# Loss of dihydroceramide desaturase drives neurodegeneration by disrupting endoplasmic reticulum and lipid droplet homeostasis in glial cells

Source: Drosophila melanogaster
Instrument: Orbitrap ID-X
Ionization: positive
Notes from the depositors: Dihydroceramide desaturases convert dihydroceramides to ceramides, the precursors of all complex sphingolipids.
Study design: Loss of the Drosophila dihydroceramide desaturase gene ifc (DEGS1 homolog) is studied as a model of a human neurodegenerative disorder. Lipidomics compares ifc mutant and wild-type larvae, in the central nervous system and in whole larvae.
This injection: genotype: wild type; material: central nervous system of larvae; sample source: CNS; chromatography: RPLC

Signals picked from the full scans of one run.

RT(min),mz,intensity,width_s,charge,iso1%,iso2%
14.70,636.530,2.1e5,7,-,-,-
14.70,618.551,1.6e5,7,-,-,-
14.70,618.474,1.3e5,3,-,-,-
14.70,607.508,9.6e4,5,-,-,-
14.71,1081.838,3.8e5,5,1,44,-
14.71,632.559,2.8e5,8,-,-,-
14.71,752.338,1.9e5,7,-,-,-
14.71,621.377,1.8e5,6,-,-,-
14.71,535.420,1.8e5,6,-,-,-
14.71,1286.953,1.6e5,7,-,-,-
14.71,683.347,1.3e5,3,-,-,-
14.71,606.492,3.9e5,6,1,55,-
14.71,759.563,3.2e5,10,-,-,-
14.71,1105.844,3.1e5,8,-,-,-
14.71,618.537,3.0e5,7,-,-,-
14.71,531.452,2.2e5,6,-,-,-
14.71,622.515,2.1e5,7,-,-,-
14.72,647.547,3.3e5,6,-,-,-
14.72,962.491,1.2e5,5,-,-,-
14.72,618.542,4.1e5,8,-,-,-
14.72,580.468,3.5e5,7,-,-,-
14.72,645.523,1.9e5,9,-,-,-
14.72,745.318,1.4e5,8,-,-,-
14.72,730.357,1.3e5,4,-,-,-
14.72,984.473,1.2e5,5,-,-,-
14.72,650.502,1.1e5,3,-,-,-
14.72,1154.749,1.1e5,5,-,-,-
14.73,831.586,2.3e5,8,1,45,-
14.73,704.546,1.8e5,3,-,-,-
14.73,767.301,7.7e4,3,-,-,-
14.73,346.213,6.9e4,4,-,-,-
14.74,630.512,5.4e4,3,-,-,-
14.75,1155.752,1.1e5,4,-,-,-
14.75,773.317,7.9e4,3,-,-,-
14.75,1006.455,6.8e4,4,-,-,-
14.75,339.345,5.2e4,16,-,-,-
14.76,225.207,1.4e5,20,-,-,-
14.76,705.549,9.7e4,4,-,-,-
14.76,514.401,7.4e4,2,-,-,-
14.76,769.581,6.2e4,5,-,-,-
14.76,572.365,4.7e4,4,-,-,-
14.76,769.499,1.5e5,4,-,-,-
14.76,748.520,1.0e5,4,-,-,-
14.76,755.608,8.5e4,4,-,-,-
14.76,863.513,6.6e4,6,-,-,-
14.77,698.499,2.0e5,4,1,37,-
14.77,792.572,1.5e5,7,1,33,-
14.77,253.239,6.4e4,4,-,-,-
14.77,603.477,4.9e4,4,-,-,-
14.77,298.347,4.8e4,3,-,-,-
14.77,726.530,2.9e5,5,1,56,11
14.77,698.556,1.9e5,5,1,42,-
14.77,830.492,1.6e5,9,-,-,-
14.77,768.577,1.4e5,5,-,-,-
14.77,397.347,7.1e4,3,-,-,-
14.77,846.523,5.9e4,4,-,-,-
14.78,379.336,3.9e5,4,1,24,-
14.78,575.503,2.5e5,5,-,-,-
14.78,836.594,7.2e4,22,-,-,-
14.78,754.561,5.1e4,3,-,-,-
14.79,647.512,1.1e5,4,-,-,-
14.79,531.351,8.1e4,9,-,-,-
14.79,770.502,7.5e4,2,-,-,-
14.79,906.606,2.3e5,5,1,62,-
14.79,1100.787,1.7e5,4,1,45,-
14.79,747.517,1.7e5,4,-,-,-
14.79,1094.829,8.7e4,4,1,95,-
14.79,981.519,6.9e4,5,-,-,-
14.79,582.207,6.0e4,4,-,-,-
14.80,883.530,2.5e5,5,1,54,-
14.80,518.493,1.7e5,4,1,45,-
14.80,1226.807,9.3e4,5,-,-,-
14.80,500.483,8.0e4,3,1,49,-
14.80,880.620,6.1e4,4,-,-,-
14.80,1446.034,4.9e4,3,-,-,-
14.80,857.458,1.1e5,6,-,-,-
14.80,590.445,8.5e4,6,-,-,-
14.80,607.480,5.5e4,5,-,-,-
14.80,899.496,5.3e4,3,-,-,-
14.81,1099.784,2.6e5,5,-,-,-
14.81,879.440,8.1e4,4,-,-,-
14.81,760.632,7.5e4,4,-,-,-
14.81,493.353,5.6e4,4,-,-,-
14.82,641.502,4.1e5,6,1,35,12
14.82,585.359,3.9e5,5,1,37,10
14.82,620.492,3.4e5,5,-,-,-
14.82,785.579,3.1e5,13,-,-,-
14.82,703.476,1.6e5,6,1,35,-
14.82,610.577,1.1e5,10,-,-,-
14.82,1115.779,1.0e5,4,1,86,49
14.82,1110.824,9.0e4,3,1,79,-
14.82,1227.810,8.8e4,4,1,24,-
14.82,662.521,8.1e4,6,-,-,-
14.82,905.512,7.6e4,6,-,-,-
14.82,567.439,5.2e4,5,-,-,-
14.84,1254.837,1.4e5,4,1,74,-
14.84,621.495,1.2e5,6,-,-,-
14.84,640.587,5.4e4,11,-,-,-
14.84,835.476,5.4e4,6,-,-,-
14.84,605.456,2.4e5,5,1,33,-
14.84,460.269,1.4e5,14,-,-,-
14.84,417.330,6.1e4,5,-,-,-
14.85,1373.011,8.9e4,5,1,100,41
14.85,606.476,8.9e4,5,-,-,-
14.85,752.462,4.9e4,7,-,-,-
14.85,530.348,1.6e5,14,-,-,-
14.85,1497.071,5.8e4,8,-,-,-
14.86,745.557,2.9e5,13,1,33,-
14.86,912.452,2.2e5,7,1,53,-
14.86,573.488,2.1e5,7,1,46,-
14.86,576.450,1.6e5,4,-,-,-
14.86,1088.416,5.2e4,6,-,-,-
14.86,1449.987,4.9e4,5,-,-,-
14.87,934.434,1.6e5,6,1,46,-
14.87,1428.006,1.5e5,5,1,85,41
14.87,1166.785,4.9e4,6,1,100,-
14.87,815.627,1.4e5,6,1,52,-
14.87,798.459,6.3e4,6,-,-,-
14.88,956.416,1.1e5,6,1,44,-
14.88,843.448,9.3e4,6,1,42,-
14.88,664.464,7.1e4,5,1,39,-
14.88,820.441,6.0e4,6,-,-,-
14.88,1450.991,4.9e4,5,-,-,-
14.89,758.471,3.3e5,7,1,45,8
14.89,801.611,1.6e5,6,1,52,-
14.89,890.471,1.5e5,6,1,44,-
14.89,738.495,1.2e5,6,-,-,-
14.89,1496.068,7.5e4,5,-,-,-
14.89,978.398,6.6e4,6,1,43,-
14.89,1138.755,5.9e4,5,1,90,-
14.89,928.420,5.8e4,6,1,56,-
14.89,1110.398,4.8e4,6,1,48,-
14.90,724.506,8.9e4,22,-,-,-
14.90,950.400,5.5e4,6,-,-,-
14.90,780.569,5.3e4,7,-,-,-
14.90,840.622,4.7e4,5,1,50,-
14.91,782.612,6.3e4,6,-,-,-
14.92,786.582,4.7e4,12,-,-,-
14.93,980.515,1.3e5,7,-,-,-
14.93,889.529,7.8e4,8,1,59,-
14.93,782.526,5.3e4,9,-,-,-
14.94,1002.496,8.9e4,6,-,-,-
14.95,981.518,6.6e4,8,-,-,-
14.96,1034.797,2.1e5,7,1,66,27
14.96,790.559,1.6e5,5,1,57,-
14.96,470.420,9.2e4,17,-,-,-
14.96,1070.774,5.6e4,5,1,45,42
14.96,374.917,6.2e4,20,-,-,-
14.96,755.533,4.8e4,5,-,-,-
14.97,517.903,2.4e5,7,2,71,-
14.99,808.510,3.2e5,6,-,-,-
14.99,766.523,1.6e5,6,1,46,19
14.99,984.473,6.1e4,6,1,60,-
14.99,830.492,1.3e5,5,-,-,-
14.99,831.586,8.1e4,7,1,57,-
14.99,594.845,5.3e4,11,-,-,-
15.00,418.881,1.5e5,12,-,-,-
15.00,255.945,8.0e4,35,-,-,-
15.00,1006.455,5.1e4,5,1,56,-
15.01,809.513,1.3e5,6,1,36,-
15.01,794.614,1.2e5,6,1,55,16
15.01,434.846,5.7e4,11,-,-,-
15.01,396.899,1.4e5,13,-,-,-
15.01,752.603,1.2e5,5,1,54,16
15.02,220.935,2.2e5,21,-,-,-
15.02,440.863,1.2e5,12,-,-,-
15.02,462.845,7.0e4,11,-,-,-
15.02,831.495,5.7e4,6,-,-,-
15.02,572.863,5.7e4,11,-,-,-
15.03,242.917,1.7e5,12,-,-,-
15.03,327.895,6.7e4,11,-,-,-
15.03,264.899,5.4e4,12,-,-,-
15.03,412.864,5.2e4,15,-,-,-
15.04,676.491,1.5e5,7,1,34,-
15.05,422.399,2.3e5,6,1,30,6
15.05,592.494,5.9e4,5,-,-,-
15.06,774.528,7.3e4,6,-,-,-
15.06,564.462,5.5e4,5,1,30,-
15.08,956.416,1.6e5,9,-,-,-
15.08,1088.416,8.0e4,7,-,-,-
15.08,978.398,8.1e4,8,1,46,-
15.09,950.400,9.6e4,8,-,-,-
15.09,844.451,7.0e4,8,-,-,-
15.09,972.383,5.8e4,8,-,-,-
15.10,890.470,2.7e5,7,-,-,-
15.10,1471.968,1.1e5,5,1,94,39
15.10,957.419,9.2e4,8,1,24,-
15.10,799.462,6.4e4,6,-,-,-
15.10,753.465,6.3e4,3,1,44,-
15.10,715.540,6.2e4,5,1,45,-
15.10,502.316,5.4e4,31,-,-,-
15.10,1493.950,5.4e4,5,1,81,-
15.10,666.603,5.0e4,10,-,-,-
15.10,912.452,4.0e5,7,1,49,17
15.10,759.474,3.2e5,7,1,22,-
15.10,1449.986,2.9e5,5,1,95,43
15.10,934.434,2.5e5,8,1,44,15
15.10,728.520,1.1e5,6,1,45,-
15.10,787.596,7.9e4,6,-,-,-
15.10,1110.397,7.1e4,8,1,41,-
